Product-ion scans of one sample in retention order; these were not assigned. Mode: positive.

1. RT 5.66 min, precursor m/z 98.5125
**>25%** 56.966

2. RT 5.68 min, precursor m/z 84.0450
**>25%** 84.045
**<25%** 56.050 65.957

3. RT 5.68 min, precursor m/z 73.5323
**>25%** 56.050 57.034
**<25%** 50.264 54.627 56.038 58.140

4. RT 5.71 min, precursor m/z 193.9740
**>25%** 135.044
**<25%** 58.066 107.049

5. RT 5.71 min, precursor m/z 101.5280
**>25%** 56.965 79.018
**<25%** 59.061 70.013 88.024

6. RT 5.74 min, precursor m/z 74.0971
**>25%** 74.097
**<25%** 56.050 57.034 57.071

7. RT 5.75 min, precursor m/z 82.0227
**>25%** 56.965
**<25%** 67.510 69.284 71.438 73.222 76.790 78.544 79.018

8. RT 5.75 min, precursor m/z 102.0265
**>25%** 56.965 79.018
**<25%** 70.013 88.024

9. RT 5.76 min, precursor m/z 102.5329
**>25%** 56.965 79.018
**<25%** 70.013 88.024

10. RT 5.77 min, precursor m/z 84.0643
**>25%** 56.050
**<25%** 70.991

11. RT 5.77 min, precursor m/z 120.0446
**>25%** 102.092
**<25%** 56.050

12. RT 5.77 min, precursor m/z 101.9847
**>25%** 56.965 79.018
**<25%** 70.013 88.024

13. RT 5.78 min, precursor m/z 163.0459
**>25%** 140.030 163.046
**<25%** 80.945 84.960 105.034 116.966 122.019 138.034 139.982

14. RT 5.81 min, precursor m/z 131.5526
**>25%** 86.097 99.004 122.019
**<25%** 60.987 69.070 78.998 80.993 97.008 104.009

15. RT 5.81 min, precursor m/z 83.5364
**>25%** 56.050 61.371 61.768 72.501 75.025 78.455

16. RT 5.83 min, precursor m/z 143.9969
**>25%** 84.960
**<25%** 57.914 69.925 70.066 71.045 71.049 85.040 89.951 98.060 102.970 120.981 125.987 143.997

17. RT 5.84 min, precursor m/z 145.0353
**>25%** 122.019
**<25%** 60.987 62.930 78.998 84.960 97.008 104.009 120.024 121.966 140.030 145.035

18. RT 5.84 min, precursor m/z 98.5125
**>25%** 56.965
**<25%** 70.066

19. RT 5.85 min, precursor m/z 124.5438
**>25%** 83.061 107.061
**<25%** 84.045 84.056

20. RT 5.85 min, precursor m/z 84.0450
**>25%** 84.045
**<25%** 56.050 67.055 75.935

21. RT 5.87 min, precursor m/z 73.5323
**>25%** 56.050
**<25%** 50.365 56.222 57.034 63.721 70.307

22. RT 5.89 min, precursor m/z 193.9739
**>25%** 135.044
**<25%** 58.066 107.049 152.947

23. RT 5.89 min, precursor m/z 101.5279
**>25%** 56.965 79.018
**<25%** 59.061 70.013 88.024

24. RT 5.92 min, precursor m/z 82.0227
**>25%** 56.966
**<25%** 50.437 51.154 56.641 61.093 67.511 71.438

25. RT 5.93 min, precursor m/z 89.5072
**>25%** 72.081
**<25%** 61.029 71.069 72.045

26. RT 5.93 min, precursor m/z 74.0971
**>25%** 74.097
**<25%** 56.050 57.034 57.070

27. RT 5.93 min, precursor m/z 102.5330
**>25%** 56.966 79.018
**<25%** 70.013 88.024

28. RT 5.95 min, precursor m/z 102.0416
**>25%** 56.965 79.018
**<25%** 70.013 88.024

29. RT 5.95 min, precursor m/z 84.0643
**>25%** 56.050
**<25%** 59.009

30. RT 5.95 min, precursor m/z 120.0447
**>25%** 102.092
**<25%** 120.044

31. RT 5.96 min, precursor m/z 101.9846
**>25%** 56.965 79.018
**<25%** 70.013 88.024

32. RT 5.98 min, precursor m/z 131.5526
**>25%** 86.097 99.004 122.019
**<25%** 60.987 69.071 78.997 80.993 97.008 104.009 120.024

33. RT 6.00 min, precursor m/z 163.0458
**>25%** 140.030 163.046
**<25%** 80.946 84.960 105.034 116.966 122.019 138.034 139.982

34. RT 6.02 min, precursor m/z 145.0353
**>25%** 122.019
**<25%** 60.987 62.930 78.998 97.008 104.009 120.024 121.966 140.029 145.035

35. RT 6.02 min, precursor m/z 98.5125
**>25%** 56.965
**<25%** 70.066

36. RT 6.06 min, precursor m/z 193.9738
**>25%** 135.044
**<25%** 58.066 107.049 170.958 176.071

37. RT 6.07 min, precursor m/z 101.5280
**>25%** 56.965 79.018
**<25%** 59.061 70.013 88.024

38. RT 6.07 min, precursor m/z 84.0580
**>25%** 56.050 84.056
**<25%** 72.997

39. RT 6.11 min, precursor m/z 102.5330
**>25%** 56.965 79.018
**<25%** 70.013 88.023

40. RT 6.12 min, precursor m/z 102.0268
**>25%** 56.965 79.018
**<25%** 70.013 88.024

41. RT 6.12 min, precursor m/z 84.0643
**>25%** 56.050

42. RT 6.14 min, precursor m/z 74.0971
**>25%** 74.097
**<25%** 56.050 57.034 57.070 70.940

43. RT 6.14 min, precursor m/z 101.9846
**>25%** 56.965 79.018
**<25%** 70.013 88.024

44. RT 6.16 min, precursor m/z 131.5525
**>25%** 86.097 99.004 122.019
**<25%** 60.987 69.070 78.998 80.993 97.008 104.009

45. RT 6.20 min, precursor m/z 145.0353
**>25%** 122.019
**<25%** 60.987 62.930 78.998 84.960 97.008 103.956 104.009 120.024 121.966 140.030 145.035

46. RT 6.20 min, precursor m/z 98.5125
**>25%** 56.966
**<25%** 70.066

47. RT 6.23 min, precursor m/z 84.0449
**>25%** 84.045
**<25%** 56.050

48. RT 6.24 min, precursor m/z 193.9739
**>25%** 135.044
**<25%** 58.066 107.049 170.957 176.071

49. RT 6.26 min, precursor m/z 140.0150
**>25%** 56.966 74.097
**<25%** 57.936 78.979 114.089 116.972

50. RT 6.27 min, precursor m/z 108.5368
**>25%** 86.007
**<25%** 58.893 68.971 77.002 81.070 95.012

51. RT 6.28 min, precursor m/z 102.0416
**>25%** 56.966 79.018 88.024
**<25%** 70.013

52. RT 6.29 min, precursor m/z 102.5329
**>25%** 56.965 79.018
**<25%** 70.013 88.023

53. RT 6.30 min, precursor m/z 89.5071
**>25%** 72.081
**<25%** 61.029 70.066 72.045

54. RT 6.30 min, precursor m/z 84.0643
**>25%** 56.050

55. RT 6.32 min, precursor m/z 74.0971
**>25%** 74.097
**<25%** 56.050 57.034 57.070 71.867

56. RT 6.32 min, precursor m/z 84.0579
**>25%** 56.050 84.056

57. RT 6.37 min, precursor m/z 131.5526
**>25%** 86.097 99.004 122.019
**<25%** 69.071 78.998 80.993 97.008

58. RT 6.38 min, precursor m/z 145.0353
**>25%** 122.019
**<25%** 60.987 62.930 78.998 84.960 97.008 103.956 104.009 120.024 121.966 140.030 145.035

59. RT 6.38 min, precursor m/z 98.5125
**>25%** 56.965
**<25%** 56.050 57.046

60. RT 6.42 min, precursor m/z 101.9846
**>25%** 56.965 79.018
**<25%** 70.013 88.024

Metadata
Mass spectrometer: Q Exactive Plus
Method: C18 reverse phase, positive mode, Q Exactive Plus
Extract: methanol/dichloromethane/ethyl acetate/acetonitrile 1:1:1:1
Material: backyard soil
State: CA
Setting: city: Ladera Ranch
Data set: Universtiy of Oklahoma USA soils 2019
